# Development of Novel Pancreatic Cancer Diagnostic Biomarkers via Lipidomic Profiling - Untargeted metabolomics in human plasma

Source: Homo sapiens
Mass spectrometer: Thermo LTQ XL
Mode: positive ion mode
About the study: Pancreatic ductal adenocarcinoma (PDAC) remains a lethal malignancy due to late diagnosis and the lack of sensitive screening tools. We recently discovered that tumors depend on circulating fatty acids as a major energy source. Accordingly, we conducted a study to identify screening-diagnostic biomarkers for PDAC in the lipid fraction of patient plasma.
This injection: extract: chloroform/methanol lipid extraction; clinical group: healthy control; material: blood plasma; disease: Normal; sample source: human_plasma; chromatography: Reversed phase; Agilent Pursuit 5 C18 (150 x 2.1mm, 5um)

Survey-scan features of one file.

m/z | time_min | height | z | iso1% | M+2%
149.116 | 0.25 | 5.0e5 | - | - | -
149.052 | 0.43 | 4.5e5 | - | - | -
149.051 | 0.58 | 4.9e5 | - | - | -
149.116 | 0.71 | 4.7e5 | - | - | -
149.116 | 0.93 | 4.9e5 | - | - | -
149.022 | 0.94 | 5.6e5 | - | - | -
115.220 | 1.02 | 6.2e5 | - | - | -
145.825 | 1.02 | 5.1e5 | - | - | -
62.067 | 1.04 | 6.1e5 | - | - | -
199.168 | 1.04 | 6.0e5 | - | - | -
138.906 | 1.09 | 1.1e6 | - | - | -
162.112 | 1.11 | 2.4e6 | - | - | -
114.065 | 1.11 | 1.9e6 | - | - | -
80.947 | 1.11 | 1.7e6 | - | - | -
96.921 | 1.11 | 9.0e5 | - | - | -
203.051 | 1.13 | 7.3e6 | - | - | -
116.070 | 1.13 | 2.2e6 | - | - | -
136.047 | 1.16 | 1.7e6 | - | - | -
83.046 | 1.19 | 6.4e6 | - | - | -
140.067 | 1.19 | 1.9e6 | - | - | -
301.140 | 1.22 | 3.2e6 | - | - | -
226.950 | 1.22 | 3.2e6 | - | - | -
281.171 | 1.22 | 3.1e6 | - | - | -
219.025 | 1.22 | 2.7e6 | - | - | -
90.976 | 1.23 | 4.0e6 | - | - | -
158.963 | 1.23 | 3.6e6 | - | - | -
118.086 | 1.23 | 3.5e6 | - | - | -
106.950 | 1.23 | 1.3e6 | - | - | -
242.924 | 1.23 | 1.5e6 | - | - | -
152.021 | 1.24 | 1.1e6 | - | - | -
135.002 | 1.27 | 1.4e6 | - | - | -
157.083 | 1.27 | 2.1e6 | - | - | -
166.085 | 1.31 | 2.6e6 | - | - | -
414.214 | 1.32 | 1.2e6 | - | - | -
132.101 | 1.33 | 8.3e6 | - | - | -
245.135 | 1.35 | 1.9e6 | - | - | -
205.074 | 1.39 | 1.8e6 | - | - | -
145.016 | 1.40 | 1.7e6 | - | - | -
229.140 | 1.49 | 3.4e6 | - | - | -
163.132 | 1.49 | 1.7e6 | - | - | -
